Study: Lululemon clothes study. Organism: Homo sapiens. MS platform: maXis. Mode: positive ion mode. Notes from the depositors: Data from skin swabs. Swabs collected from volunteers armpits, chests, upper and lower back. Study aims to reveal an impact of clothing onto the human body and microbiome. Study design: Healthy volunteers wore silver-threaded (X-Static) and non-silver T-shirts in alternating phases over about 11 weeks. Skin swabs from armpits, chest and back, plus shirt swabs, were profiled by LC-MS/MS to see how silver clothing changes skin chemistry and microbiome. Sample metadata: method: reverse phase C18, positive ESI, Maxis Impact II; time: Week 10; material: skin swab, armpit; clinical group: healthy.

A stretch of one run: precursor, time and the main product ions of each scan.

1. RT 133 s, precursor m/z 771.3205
162.0219|18
179.0488|61
293.1529|100
294.1565|17
295.1490|9

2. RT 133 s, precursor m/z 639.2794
148.0607|12
162.0206|22
179.0490|76
215.0594|14
249.1033|12
253.0635|10
268.2602|13
276.1255|15
293.1524|100
294.1590|37
315.0825|12
334.2199|13
395.1304|11
397.1458|17
399.0928|12
433.1238|11
586.4543|16
616.1378|12

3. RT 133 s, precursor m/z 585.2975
153.0478|12
179.0483|85
180.0522|14
181.0410|12
193.0906|13
199.1451|13
242.1527|15
247.1020|15
254.1322|14
283.1555|14
293.1538|100
294.1584|27
295.1555|17
327.1366|13
342.1633|14
345.1832|15
469.2370|13
503.4080|14

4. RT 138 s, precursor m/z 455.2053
145.0643|16
203.0511|39
241.1069|16
245.0594|22
251.1257|24
257.0585|68
257.1007|28
265.1710|17
269.0277|17
269.0644|20
305.0824|40
323.0959|16
326.1697|47
354.1096|17
401.1770|27
419.1781|29
453.2244|16
455.2047|100

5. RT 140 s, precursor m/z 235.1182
102.0823|24
107.0736|25
139.0755|19
141.0837|22
155.0708|18
168.1384|37
173.0562|22
173.0809|53
174.1267|18
176.1243|21
186.0116|19
199.0950|29
216.1618|19
217.1063|100
217.1672|22
218.1148|20
218.1593|19
219.1155|33

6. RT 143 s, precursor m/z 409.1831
127.0753|17
143.1231|12
149.0998|12
152.1107|14
154.1166|12
157.1225|12
243.1438|12
251.1192|21
253.0986|12
286.2134|15
291.1263|16
299.0869|18
321.1565|13
336.6530|13
370.1692|14
393.1834|13
407.1713|21
409.1820|100

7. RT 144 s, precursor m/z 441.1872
159.0830|48
190.1740|48
198.0954|48
199.1451|94
229.1673|53
243.0554|48
252.1962|50
257.0933|53
275.1040|50
299.2165|67
310.1600|53
324.2865|50
344.2220|100
381.2158|55
422.0304|64
439.2044|86
439.2443|55
441.1894|64

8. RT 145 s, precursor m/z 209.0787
86.0963|6
93.0729|8
99.0804|9
107.0877|7
120.0844|9
135.0420|8
138.0625|8
149.0799|7
150.0492|8
150.0956|7
163.0659|8
172.1166|5
173.1292|5
175.1106|9
181.1250|9
190.0939|10
193.0862|6
209.0779|100

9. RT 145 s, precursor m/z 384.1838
114.0963|14
155.0768|16
159.1128|21
189.1272|18
199.0716|15
200.0872|14
207.1376|39
228.1008|15
246.1156|21
268.2018|26
269.1887|18
322.1721|19
349.1453|15
368.1891|17
377.1664|25
382.1215|15
382.1877|19
384.1818|100

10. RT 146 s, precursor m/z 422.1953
116.0173|10
162.0202|48
169.0555|9
179.0487|100
180.0509|9
181.0415|10
215.0534|12
233.0605|27
235.2179|10
245.0572|11
291.0816|10
293.1201|11
293.1496|24
294.1535|13
308.0907|60
309.0884|11
310.0901|12
422.1942|73

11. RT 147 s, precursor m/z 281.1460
92.0614|13
109.1024|11
120.0824|12
121.0883|16
123.0421|12
139.0481|22
151.0733|13
165.0941|11
169.0840|13
175.0766|12
189.0933|13
195.0992|12
216.1470|14
245.1304|14
261.0620|16
265.1073|14
265.1439|23
281.1425|100

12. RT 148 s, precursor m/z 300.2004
101.0628|100
123.1019|96
143.0952|81
153.0602|66
157.0775|55
178.1308|57
179.1369|64
183.1034|60
200.1188|57
205.1277|70
219.0703|64
247.1320|62
282.1746|60
283.1422|81
283.1925|64
284.2189|57
284.2726|60
292.0988|68

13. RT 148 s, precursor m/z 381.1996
123.0776|23
130.0468|22
167.0704|21
177.1302|28
201.0975|24
207.1359|26
211.0911|27
221.0739|22
227.1370|21
248.0861|21
267.1177|23
313.0956|23
313.1343|22
351.0466|21
353.1354|24
363.1912|30
379.1833|28
381.2013|100

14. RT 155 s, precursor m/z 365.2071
123.0799|11
123.1189|21
137.0960|11
139.0265|10
139.0452|13
139.1157|11
140.0592|11
173.1309|10
204.0170|10
250.0853|14
251.1067|11
259.0227|11
264.1115|12
298.1270|11
342.1306|12
347.2026|15
357.1778|11
365.2080|100

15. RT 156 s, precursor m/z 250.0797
107.0469|95
126.1052|63
143.1088|74
147.0450|97
171.1024|63
183.9886|82
185.0354|82
203.1362|71
205.0594|76
205.0965|61
215.1123|58
219.0175|55
222.0725|89
223.1362|61
232.1073|76
233.0792|87
237.0331|95
241.0789|100

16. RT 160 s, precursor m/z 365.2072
87.0992|17
130.0332|16
133.1032|16
139.0518|16
149.1363|18
168.0656|18
172.1041|18
183.0847|17
191.0815|16
197.0700|22
223.0974|23
234.1250|100
243.1602|28
265.1026|16
291.1229|17
347.1963|48
363.2000|59
365.2042|100

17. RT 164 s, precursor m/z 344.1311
173.0800|4
211.0749|5
214.0694|10
223.0767|5
236.0811|100
237.0825|6

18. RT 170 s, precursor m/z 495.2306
111.0790|6
149.0611|4
152.0329|5
169.0571|14
182.1906|8
237.1253|7
239.1244|8
241.1081|6
277.1166|5
279.1322|100
279.1815|6
280.1383|21
386.1357|4

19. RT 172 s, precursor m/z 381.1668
97.0652|37
120.0782|36
139.0522|43
162.0228|51
167.1348|37
195.0411|37
203.0537|42
261.1325|40
267.1200|36
278.1016|35
294.1183|47
331.0567|36
335.2477|42
345.1465|47
349.1873|37
360.1495|38
363.1564|100
371.1736|55

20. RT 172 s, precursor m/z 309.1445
91.0782|26
104.9800|25
143.9973|26
146.0805|28
156.0858|28
175.1164|35
197.0459|25
197.1493|25
203.0310|27
206.1358|27
222.0575|28
245.1589|30
246.0078|26
257.1573|26
293.1277|53
293.1947|40
297.0412|32
309.1442|100

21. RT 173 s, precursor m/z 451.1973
99.0430|23
123.0379|24
206.0958|20
217.1082|60
229.0711|20
233.0750|33
234.0912|20
239.0885|100
245.0623|19
279.1188|32
283.1490|24
304.0600|21
347.1589|28
360.1684|20
364.1705|20
404.1177|23
422.1999|20
449.2258|28

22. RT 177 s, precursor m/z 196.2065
114.1311|11
133.1058|9
151.1156|9
157.0755|11
167.1096|11
177.0539|9
179.1055|10
196.2091|100

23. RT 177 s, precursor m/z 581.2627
125.0954|29
181.0494|36
219.0681|28
233.1223|33
267.1564|94
268.1605|42
290.1430|29
307.1590|29
339.1746|31
363.1461|31
460.2279|54
461.2293|36
488.2194|33
494.2032|29
496.6633|31
578.2913|28
579.2975|39
581.2649|100

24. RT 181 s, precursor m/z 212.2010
110.9766|15
112.1164|14
130.1212|19
137.0961|10
139.0806|22
153.0925|17
165.0945|13
167.1093|12
168.1226|13
175.1494|18
176.1380|11
181.0882|14
193.0885|12
193.1270|30
193.1630|15
195.1279|18
212.1997|100

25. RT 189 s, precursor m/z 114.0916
96.0847|13
114.0926|100

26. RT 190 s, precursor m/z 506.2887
85.0300|5
107.0468|3
130.0837|5
144.1022|5
162.0220|4
167.1437|11
177.0639|3
185.1551|9
186.1315|5
265.1432|3
269.1753|31
270.1769|11
272.1261|5
279.1213|3
289.1552|7
305.1345|4
333.2087|3
506.2878|100

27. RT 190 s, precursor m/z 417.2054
139.0771|19
162.0235|14
167.0686|29
173.0565|16
183.0495|18
205.0809|16
217.0840|16
277.0881|17
303.0701|15
303.1030|100
304.1023|20
315.0835|43
330.1099|38
341.1345|15
371.1466|16
383.1459|47
401.1635|29
417.2043|71

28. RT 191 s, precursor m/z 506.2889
118.0855|14
123.0401|12
137.0587|13
156.1456|14
163.0723|18
167.1409|23
175.1165|17
185.0571|14
219.1943|13
225.1098|13
256.1557|13
269.1758|45
291.1220|18
293.1497|20
324.1670|15
419.2312|14
504.2804|13
506.2892|100

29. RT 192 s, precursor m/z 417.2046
107.0510|8
107.0881|9
130.0469|13
141.0508|9
156.0510|9
182.0622|8
192.0739|15
200.0731|31
222.1645|9
252.1681|8
253.0860|10
302.0840|9
303.1006|100
304.1082|21
314.1778|13
324.0826|9
400.2479|8
417.2081|49

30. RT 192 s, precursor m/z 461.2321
97.0672|19
99.0411|9
103.0749|12
175.1116|19
177.0906|21
193.1233|13
211.1353|19
239.0897|10
247.1680|17
265.1785|20
279.1722|16
372.1375|11
426.1978|9
438.1997|10
443.2205|12
444.2588|10
459.1798|11
461.2345|100

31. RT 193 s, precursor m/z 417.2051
95.0880|26
154.1293|30
162.0207|32
166.0223|28
167.0673|38
183.0527|24
201.0754|27
243.1710|23
245.1470|28
288.1681|26
295.1366|25
303.1040|100
304.1041|37
322.1394|25
381.1743|24
392.9435|25
415.2021|31
417.2113|86

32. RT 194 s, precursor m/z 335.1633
93.0733|24
97.0673|13
111.1194|17
115.0754|13
122.0813|12
130.0453|16
131.0551|11
139.1120|100
140.1166|15
162.0225|54
163.0233|12
242.1214|42
245.1157|13
274.1378|13
317.1548|18
318.1412|57
319.1401|20
320.1348|11

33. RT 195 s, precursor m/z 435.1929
104.1080|6
107.0498|16
121.0405|6
133.0659|6
139.0510|18
172.0313|4
183.1416|4
184.0725|4
223.0932|5
233.0934|4
233.1160|6
239.1629|4
270.0219|4
304.0744|4
349.6794|4
418.2843|4
433.2161|4
435.1909|100

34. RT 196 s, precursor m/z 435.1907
104.1056|22
107.0493|13
133.0657|21
139.0534|32
146.0685|12
162.0268|21
184.0992|19
193.0687|24
217.1164|13
225.1456|21
233.0790|24
235.0778|14
235.1053|13
276.1788|14
329.1499|12
417.1584|15
417.2292|15
435.1919|100

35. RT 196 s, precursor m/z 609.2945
121.0293|17
180.1272|15
184.0758|17
186.1259|17
230.1665|17
297.1716|16
325.2004|23
353.1618|17
385.1300|18
395.2276|17
415.2136|31
415.2668|18
488.2590|22
506.2724|21
519.3773|15
565.3003|28
593.2529|18
609.2971|100

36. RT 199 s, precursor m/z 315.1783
131.0494|5
133.0629|5
135.0951|5
158.0994|5
170.1236|6
171.0886|4
175.0957|5
199.0995|5
211.0765|5
225.0863|6
225.1477|4
237.0850|9
273.1808|5
279.1368|18
297.1461|14
298.1589|6
313.1050|5
315.1784|100

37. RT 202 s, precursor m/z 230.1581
77.0107|29
82.0755|34
94.0318|100
121.0838|26
121.1013|29
125.0737|31
137.1403|28
139.1163|43
160.0563|29
169.1175|31
171.1045|26
177.0848|45
177.1351|28
184.1636|28
191.0645|30
211.1697|67
219.0462|41
230.1583|35

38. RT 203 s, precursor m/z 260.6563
76.0422|100
116.0171|80
125.1316|52
127.1131|42
133.0844|56
144.0097|70
162.0242|89
171.0628|61
183.0976|49
184.0798|44
187.1573|41
200.1343|55
209.1403|93
226.1561|45
231.0550|42
240.8587|46
241.1802|49
243.1592|65

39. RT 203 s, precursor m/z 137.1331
81.0701|46
95.0876|19
120.0124|31
120.9962|64
137.1345|100

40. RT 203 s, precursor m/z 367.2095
76.0386|11
98.0583|11
104.1096|14
184.0744|18
209.1183|10
217.1025|10
235.1219|11
251.1237|26
252.1289|19
265.1376|21
277.1519|10
279.1492|12
309.1674|19
349.1970|15
350.1889|11
365.1909|26
365.2344|14
367.2094|100

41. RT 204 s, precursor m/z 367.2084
116.0708|14
169.1026|12
183.1091|14
184.0687|16
195.0692|14
205.1480|14
223.0918|12
233.1203|15
245.1405|12
251.1235|22
265.1467|21
270.1592|13
309.1662|12
337.0555|14
349.2005|19
365.1634|14
365.1964|22
367.2112|100

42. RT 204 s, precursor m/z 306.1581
76.0407|38
95.0821|32
98.0981|32
111.0794|34
116.0408|46
162.0206|100
169.0871|32
177.1013|32
181.0802|39
182.0919|40
189.0994|33
211.1325|32
217.1120|36
223.0680|33
235.1483|32
246.1456|36
251.1365|58
260.1427|32

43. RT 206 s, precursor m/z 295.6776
76.0216|25
76.0372|19
94.0770|19
95.0861|30
116.0158|18
137.1008|18
137.1335|18
144.1054|25
145.0620|28
157.0504|25
162.0243|100
177.1258|24
179.0468|82
207.1587|40
244.1624|19
255.1630|20
272.1827|25
295.6743|28

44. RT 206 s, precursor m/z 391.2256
101.0611|21
109.1038|21
137.1148|21
149.0247|21
173.0795|47
177.1668|26
180.0474|26
181.1607|24
184.0756|21
195.1749|28
213.0525|22
213.1870|100
217.1075|35
261.1288|32
305.1618|55
345.1324|32
356.1928|26
391.2235|65

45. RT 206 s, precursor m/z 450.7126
98.9857|11
104.1073|32
109.0695|9
116.0151|11
121.0368|16
163.0794|9
184.0752|100
210.1383|9
234.0778|9
239.0857|10
296.1808|8
315.1151|9
325.1235|11
362.1674|8
407.1346|10
414.2293|11
441.7090|14
450.7155|82

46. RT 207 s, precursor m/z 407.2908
134.0977|8
150.1279|10
167.0721|13
173.0804|13
184.0714|11
207.1379|9
241.1934|9
271.1223|9
277.0501|9
280.2114|10
291.1435|9
321.2192|12
350.1894|8
365.1177|8
373.2180|13
389.1780|11
393.1979|11
407.2912|100

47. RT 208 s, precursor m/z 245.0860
124.1251|17
125.1010|12
137.0333|15
145.0168|12
145.1004|11
159.0483|16
159.0672|29
163.0298|12
167.1146|15
177.0670|16
181.0621|100
183.0635|15
196.0914|13
209.1553|20
209.1897|17
210.1673|19
226.1452|10
245.0876|79

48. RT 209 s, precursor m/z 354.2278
104.1078|20
111.0438|11
131.0877|12
148.1096|10
177.0564|12
181.0616|14
184.0756|95
185.0803|12
193.0991|11
193.1249|36
211.1328|38
212.1350|15
221.0827|14
245.0903|27
247.1215|12
277.1035|11
352.2256|13
354.2260|100

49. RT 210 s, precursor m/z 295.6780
83.0784|17
99.0808|21
103.0762|30
110.0930|17
116.0129|18
123.0446|18
144.0132|30
147.1038|22
162.0212|79
164.0183|28
179.0496|100
179.0945|20
181.1230|18
191.1670|18
207.1609|23
251.2014|18
258.1709|26
279.1693|18

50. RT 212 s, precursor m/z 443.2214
130.0508|5
162.0237|9
165.0353|5
168.1027|9
189.0346|14
200.0735|4
226.0916|10
329.1169|100
330.1211|22
331.1139|9
425.2171|4
426.2086|5
443.2199|72

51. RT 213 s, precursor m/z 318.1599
98.0615|35
105.0715|30
107.0525|100
139.0485|57
162.0235|54
172.1065|20
178.1045|23
185.1100|30
188.0870|21
217.1173|24
220.1319|48
251.1434|31
258.1479|25
259.1421|23
281.1653|31
288.2415|21
305.1947|20
318.1566|32

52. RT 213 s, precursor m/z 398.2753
103.0767|25
165.0898|26
172.1953|20
177.1486|26
187.1023|23
202.1351|22
208.1045|20
279.1716|21
281.2267|27
310.1072|23
323.1362|21
327.0428|23
379.2003|30
381.7057|23
387.1095|23
388.7844|22
396.2186|34
398.2756|100

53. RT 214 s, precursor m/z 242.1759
83.0492|7
90.0528|5
110.9197|7
127.0702|5
147.1147|5
152.0983|5
153.0527|7
153.0921|7
155.0771|5
163.1094|7
163.1526|6
165.0839|8
173.0876|5
181.1227|5
187.1105|5
213.0671|7
225.0318|7
242.1751|100

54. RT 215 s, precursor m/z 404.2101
138.0698|31
151.1117|34
179.1368|33
181.1582|98
182.1651|54
193.1617|39
197.1268|31
209.1514|35
227.1656|68
251.2003|34
252.1178|31
281.1547|39
312.1657|42
367.2056|50
387.2487|39
388.1817|41
389.1848|34
404.2073|100

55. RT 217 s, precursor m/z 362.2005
99.0811|10
122.0270|4
133.1009|6
162.0220|5
165.1292|4
187.1488|7
205.1597|21
206.1636|4
223.1704|59
224.1716|9
241.1804|53
242.1863|9
316.1928|6
326.1722|4
344.1499|4
344.1964|5
345.1658|4
362.2002|100

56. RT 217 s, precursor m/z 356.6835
97.1040|22
104.1067|87
104.1250|12
163.0282|12
184.0749|100
203.0924|13
215.1371|12
219.1198|12
238.1273|18
239.1295|16
248.1134|12
248.1395|13
258.1077|13
267.1460|12
285.1547|11
339.2398|12
347.6743|19
356.6837|26

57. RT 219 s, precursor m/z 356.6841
97.1062|19
98.9795|21
104.1081|50
162.0217|34
177.1220|21
179.0497|34
184.0714|100
189.1289|21
196.1353|25
199.0944|21
208.1044|25
242.0999|21
251.0683|21
269.1936|25
284.0809|23
286.1557|21
321.1786|24
355.1738|28

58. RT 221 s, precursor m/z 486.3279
81.0307|4
103.0760|11
129.0912|4
139.0543|4
147.1022|11
173.1182|10
226.1204|5
249.1408|4
267.1532|4
279.1793|4
314.1779|4
327.1796|4
425.1122|5
469.2409|5
478.7359|5
484.2357|9
484.2866|4
486.3253|100

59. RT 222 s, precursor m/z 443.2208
91.0533|22
133.0944|16
149.0969|21
151.1124|19
169.1021|17
170.1136|18
179.0499|75
229.1590|16
247.1720|35
265.1797|51
331.1321|100
332.1292|19
340.1950|18
369.2266|16
402.2549|16
427.2088|17
440.3232|15
443.2214|88

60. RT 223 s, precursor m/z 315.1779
106.0518|13
130.0467|14
133.0634|14
147.0755|16
149.0597|16
149.0778|9
150.0504|9
167.0704|11
174.0164|9
183.0845|11
209.1603|14
228.0983|9
235.1662|10
237.0205|9
281.1845|11
299.1958|9
300.1794|15
315.1778|100
